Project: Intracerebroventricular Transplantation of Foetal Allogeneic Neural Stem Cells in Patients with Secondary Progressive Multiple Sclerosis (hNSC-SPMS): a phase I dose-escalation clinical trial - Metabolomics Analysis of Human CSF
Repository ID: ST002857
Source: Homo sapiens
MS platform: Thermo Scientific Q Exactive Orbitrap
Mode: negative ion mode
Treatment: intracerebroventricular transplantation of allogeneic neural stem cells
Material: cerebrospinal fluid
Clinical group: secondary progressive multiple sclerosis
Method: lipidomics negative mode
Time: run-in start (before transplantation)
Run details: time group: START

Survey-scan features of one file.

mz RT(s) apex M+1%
135.0552 250 8.7e3 -
253.1558 250 8.0e3 -
189.9790 250 3.3e4 -
702.5438 250 9.6e3 -
343.1918 251 1.8e4 -
213.1241 251 1.0e4 -
262.1562 251 8.1e3 -
762.3946 251 7.8e3 -
1267.1464 251 7.1e3 -
213.1130 251 7.0e3 -
226.1083 251 7.3e3 -
199.0972 252 7.9e3 -
202.0981 252 7.2e3 -
261.0295 252 8.6e3 -
203.9904 252 8.0e3 -
269.0133 252 7.0e3 -
231.1347 253 2.2e4 -
253.0753 253 6.9e3 -
289.0325 253 8.0e3 -
143.0815 253 7.4e3 -
391.1920 254 1.0e4 -
367.3583 254 9.1e3 -
228.1110 254 7.6e3 -
447.1345 254 2.1e4 -
1073.8464 254 1.1e4 -
259.1218 254 8.3e3 -
385.1727 254 8.0e3 -
214.1083 254 8.0e3 -
292.0618 255 1.5e4 -
773.6346 255 1.3e4 -
284.1621 255 1.0e4 -
270.1464 255 9.7e3 -
148.0506 255 7.4e3 -
160.0970 255 8.1e3 -
215.0925 255 7.8e3 -
673.0987 255 1.3e4 -
371.1570 255 1.1e4 -
196.1086 255 6.8e3 -
330.2918 256 1.3e4 -
231.0904 256 9.3e3 -
218.9989 256 8.4e3 -
162.0188 256 7.5e3 -
301.0240 256 7.3e3 -
953.8591 256 6.5e4 -
365.1644 256 1.6e4 -
449.2948 256 7.9e3 -
232.9648 257 2.5e4 -
955.8627 257 2.5e4 -
859.7073 257 1.1e4 -
357.0143 257 1.0e4 -
329.2885 257 5.4e4 -
221.0488 257 8.9e3 -
205.1593 257 6.8e3 -
407.2658 258 5.0e4 25
547.4225 258 3.3e4 -
643.5758 258 1.1e4 -
195.0770 258 9.4e3 -
633.0359 258 9.3e3 -
702.5426 258 9.0e3 -
376.2968 258 8.7e3 -
206.0932 258 8.2e3 -
615.2970 258 8.0e3 -
227.1077 258 4.4e4 -
990.8377 258 1.1e4 -
717.6135 258 9.5e3 -
201.1128 258 8.3e3 -
188.0045 258 8.1e3 -
289.0331 258 8.0e3 -
445.2401 258 7.8e3 -
443.2426 259 2.2e4 -
397.2448 259 1.8e4 -
1016.8543 259 1.4e4 80
195.9690 259 9.6e3 -
304.9776 259 8.4e3 -
305.1977 259 8.2e4 15
535.4065 259 1.6e4 -
270.2523 259 1.1e4 -
954.8619 259 5.5e4 -
157.9073 259 3.4e4 -
510.3645 259 2.3e4 -
301.0238 259 1.2e4 -
177.9674 259 1.0e4 -
286.0004 259 1.0e4 -
146.8657 259 8.9e3 -
582.3782 259 8.5e3 -
585.2858 259 8.0e3 -
184.9266 260 7.0e4 -
680.5509 260 1.2e4 -
1028.8989 260 1.2e4 -
285.2710 260 1.1e4 -
279.1638 260 1.1e4 -
212.9475 260 8.8e3 -
605.4466 260 8.7e3 -
203.0592 260 8.5e3 -
142.0498 260 7.1e3 -
413.1551 260 5.8e4 28
139.0060 260 4.3e4 -
467.2869 260 3.5e4 31
365.2662 260 2.2e4 -
649.0101 260 1.4e4 -
309.1747 260 1.3e4 -
548.4250 260 1.3e4 -
618.4852 260 1.2e4 -
170.9104 260 1.1e4 -
554.3467 260 1.1e4 -
574.1101 260 1.1e4 -
425.2765 260 9.9e3 -
320.9904 260 9.7e3 -
218.0427 260 9.6e3 -
512.2373 260 9.1e3 -
160.0970 260 8.3e3 -
200.1287 260 8.0e3 -
705.5719 261 1.4e4 -
594.3757 261 1.3e4 -
197.9297 261 1.2e4 -
1097.9557 261 1.1e4 109
239.0766 261 5.0e4 -
152.9356 261 2.0e4 -
281.1249 261 1.8e4 -
365.2188 261 1.5e4 -
1074.8475 261 8.5e3 -
582.9808 261 8.1e3 -
166.9929 262 2.9e4 -
164.8388 262 1.5e4 -
222.6783 262 1.3e4 -
300.0442 262 1.1e4 -
209.0929 262 8.8e3 -
596.1218 262 8.4e3 -
187.1333 262 8.2e3 -
215.0924 262 7.0e3 -
225.1857 263 8.3e3 -
433.1208 263 8.1e3 -
198.9071 263 5.2e4 -
209.0851 263 1.3e4 -
320.9977 263 1.1e4 -
596.1020 263 1.1e4 -
475.3834 263 9.2e3 -
159.9780 263 7.2e3 -
155.9102 263 4.2e4 -
375.2940 263 3.5e4 -
535.4059 263 1.5e4 -
208.9499 263 1.3e4 -
292.2037 263 1.2e4 -
387.0977 263 1.2e4 -
379.0042 263 1.1e4 -
236.9851 263 1.1e4 -
702.3370 263 1.0e4 -
207.1386 263 9.5e3 -
218.8762 263 9.0e3 -
761.3911 264 1.7e4 -
527.2563 264 1.7e4 -
194.9812 264 1.1e4 -
135.0440 264 9.9e3 -
305.0234 264 5.7e4 -
1027.8962 264 1.9e4 -
181.9521 264 1.9e4 -
192.9943 264 1.5e4 -
211.9292 264 1.5e4 -
385.1729 264 8.3e3 -
298.1567 264 7.9e3 -
659.3234 264 7.4e3 -
213.1130 264 7.0e3 -
375.1817 265 7.5e4 -
453.2055 265 3.2e4 34
502.2086 265 1.3e4 -
478.2170 265 1.2e4 -
347.9739 265 9.1e3 -
199.0972 265 8.9e3 -
321.0506 265 8.9e3 -
177.1026 265 7.5e3 -
155.0704 265 6.8e3 -
195.9327 265 3.1e4 -
330.9837 265 1.2e4 -
236.9772 265 1.2e4 -
596.1220 265 1.1e4 -
214.1891 265 9.6e3 -
464.2372 265 9.0e3 -
367.3585 265 8.4e3 -
277.1845 266 9.2e4 -
225.9264 266 5.8e4 -
171.8879 266 3.1e4 -
162.8416 266 1.7e4 -
299.2592 266 1.6e4 -
239.1587 266 1.3e4 -
191.8575 266 1.3e4 -
490.2535 266 9.1e3 -
395.0691 266 8.8e3 -
477.2138 266 4.0e4 -
200.9041 266 1.9e4 -
485.0040 266 1.5e4 -
340.2035 266 1.1e4 -
473.2186 266 1.1e4 -
162.0188 266 1.0e4 -
153.0217 266 7.8e3 -
633.0359 266 1.2e4 -
159.9045 266 8.8e3 -
191.0820 266 8.3e3 -
179.9549 267 4.0e4 -
206.9741 267 3.6e4 -
293.1801 267 2.8e4 -
183.9302 267 1.9e4 -
207.0106 267 1.8e4 -
165.0581 267 1.6e4 -
389.2904 267 1.3e4 -
695.3001 267 1.0e4 -
431.0331 267 9.5e3 -
524.0812 267 9.3e3 -
144.8687 267 7.8e3 -
339.3271 267 1.1e4 -
126.9039 268 3.3e4 -
391.1920 268 7.2e3 -
501.0874 268 1.6e4 -
535.4122 268 1.4e4 -
227.9730 268 8.6e3 -
211.9529 269 2.5e4 -
489.2495 269 2.5e4 -
417.3228 269 2.1e4 -
519.2967 269 1.8e4 -
429.1242 269 9.2e3 -
292.0257 269 8.4e3 -
285.1136 269 8.0e3 -
239.2015 269 7.9e3 -
190.8586 269 7.8e3 -
305.2159 269 2.6e4 -
573.1095 269 2.4e4 -
478.2532 270 6.2e4 -
291.2004 270 5.9e4 -
265.1482 270 5.5e4 -
417.1924 270 4.7e4 -
339.2003 270 4.7e4 -
463.2345 270 2.7e4 -
278.1882 270 1.7e4 -
503.2021 270 1.3e4 -
375.0426 270 1.2e4 -
283.2284 270 7.4e3 -
325.1846 270 8.0e4 23
387.0267 270 4.6e4 -
501.2055 270 3.7e4 -
263.9501 270 3.4e4 -
524.1123 270 1.7e4 -
719.3446 270 1.5e4 -
454.1724 270 1.3e4 -
222.6785 270 1.2e4 -
320.9903 270 9.3e3 -
228.1109 270 9.0e3 -
304.9776 270 8.7e3 -
701.3339 270 2.0e4 -
438.1773 270 1.3e4 -
212.9271 270 8.4e3 -
127.0864 270 8.1e3 -
242.1761 271 5.7e4 23
403.0007 271 2.2e4 -
376.1854 271 1.8e4 -
181.0533 271 1.5e4 -
647.1303 271 1.4e4 -
265.9474 271 1.3e4 -
425.2766 271 1.1e4 -
200.1733 271 1.1e4 -
289.0325 271 9.5e3 -
142.0192 271 9.1e3 -
526.2532 271 6.2e4 -
422.1912 271 2.3e4 -
163.8395 271 2.0e4 -
371.1571 271 1.5e4 -
391.3059 271 1.5e4 -
357.1416 271 1.3e4 -
290.9693 271 1.2e4 -
664.9835 271 8.2e3 -
511.2341 272 2.4e4 -
288.9957 272 2.2e4 -
567.2971 272 1.6e4 -
418.1960 272 1.4e4 -
413.2224 272 8.6e3 -
250.1450 272 7.5e3 -
154.9328 272 1.5e4 -
203.9904 272 8.7e3 -
199.0972 272 8.2e3 -
225.1857 272 7.5e3 -
237.1244 272 6.9e3 -
301.1448 273 7.0e4 -
453.1692 273 4.4e4 -
196.8422 273 1.2e4 -
191.9833 273 1.1e4 -
215.1287 273 7.5e3 -
385.1727 273 1.0e4 -
250.1561 273 8.6e3 -
231.1431 273 8.0e3 -
148.0506 273 6.9e3 -
195.9690 273 9.3e3 -
279.2333 274 8.1e3 -
241.1193 274 8.0e3 -
551.0332 274 2.1e4 -
173.8850 274 2.0e4 -
168.9133 274 1.9e4 -
479.2558 274 1.6e4 -
156.1020 274 8.6e3 -
469.0296 275 2.5e4 -
273.9789 275 1.7e4 -
567.0065 275 1.7e4 -
455.2024 275 1.1e4 -
214.1891 275 9.1e3 -
421.1873 275 9.0e4 -
288.0310 275 7.0e4 -
412.1618 275 4.1e4 -
266.1515 275 1.2e4 -
239.1402 275 1.0e4 -
512.2372 275 8.9e3 -
311.1691 276 9.0e4 21
297.1532 276 3.6e4 -
455.1656 276 1.5e4 -
490.2536 276 9.1e3 -
680.5505 276 9.0e3 -
596.1020 276 8.5e3 -
388.1771 276 6.9e3 -
582.9807 276 8.8e3 -
208.1088 276 8.0e3 -
227.9731 276 7.8e3 -
245.9839 276 7.7e3 -
367.3585 276 7.7e3 -
205.0899 276 1.5e4 -
245.8950 276 1.3e4 -
292.0256 276 7.9e3 -
437.2090 277 3.6e4 -
433.1210 277 9.6e3 -
171.0657 277 9.2e3 -
206.0933 277 7.3e3 -
295.2282 277 6.9e3 -
302.1481 278 1.6e4 -
171.0767 278 9.2e3 -
743.3813 278 8.7e3 -
239.2016 278 7.9e3 -
495.2161 278 7.3e3 -
497.1678 278 1.1e4 -
279.1638 278 8.7e3 -
212.9273 278 7.9e3 -
128.0341 278 7.8e3 -
215.1286 278 7.8e3 -
241.1194 278 7.6e3 -
285.1135 278 7.0e3 -
223.3763 279 1.3e4 -
473.2183 279 8.0e3 -
213.1130 279 6.7e3 -
160.0970 280 8.3e3 -
454.2088 280 8.0e3 -
205.0004 280 8.4e3 -
320.9979 280 1.0e4 -
554.3467 281 8.8e3 -
186.9240 281 7.8e3 -
161.9127 281 6.8e3 -
243.8994 281 3.3e4 -
222.9520 281 2.4e4 -
236.9771 281 1.1e4 -
192.9581 282 1.0e5 -
219.9773 282 6.6e4 -
178.9423 282 2.1e4 -
189.8609 282 1.9e4 -
330.9837 282 1.9e4 -
336.9677 282 1.7e4 -
205.9973 282 1.2e4 -
321.0507 282 9.9e3 -
322.9523 282 9.6e3 -
176.9803 282 1.1e5 17
344.9995 282 8.1e4 17
203.9995 282 7.0e4 -
224.0323 282 5.7e4 -
334.9705 282 3.1e4 -
194.9551 282 3.1e4 -
165.8365 282 2.5e4 -
162.9645 282 2.5e4 -
360.9770 282 2.4e4 -
361.9899 282 2.3e4 -
205.9613 282 1.9e4 -
346.0121 282 1.9e4 -
320.9548 282 1.7e4 -
364.9889 282 1.6e4 -
315.0064 282 1.6e4 -
347.9740 282 1.5e4 -
350.9483 282 1.4e4 -
190.8586 282 1.1e4 -
393.9636 282 9.9e3 -
331.9964 282 9.7e3 -
167.8336 282 7.4e3 -
329.0220 283 6.2e4 31
374.9927 283 6.0e4 -
220.9957 283 5.4e4 -
157.0348 283 3.9e4 -
194.9813 283 2.7e4 -
174.9917 283 2.5e4 -
394.9820 283 2.3e4 -
501.0266 283 1.9e4 -
377.9856 283 1.5e4 -
320.9904 283 1.5e4 -
279.0396 283 1.4e4 -
378.9849 283 1.4e4 -
212.9475 283 1.4e4 -
247.0137 283 1.3e4 -
171.0141 283 1.3e4 -
427.0030 283 1.3e4 -
434.2186 283 1.2e4 -
232.9978 283 1.1e4 -
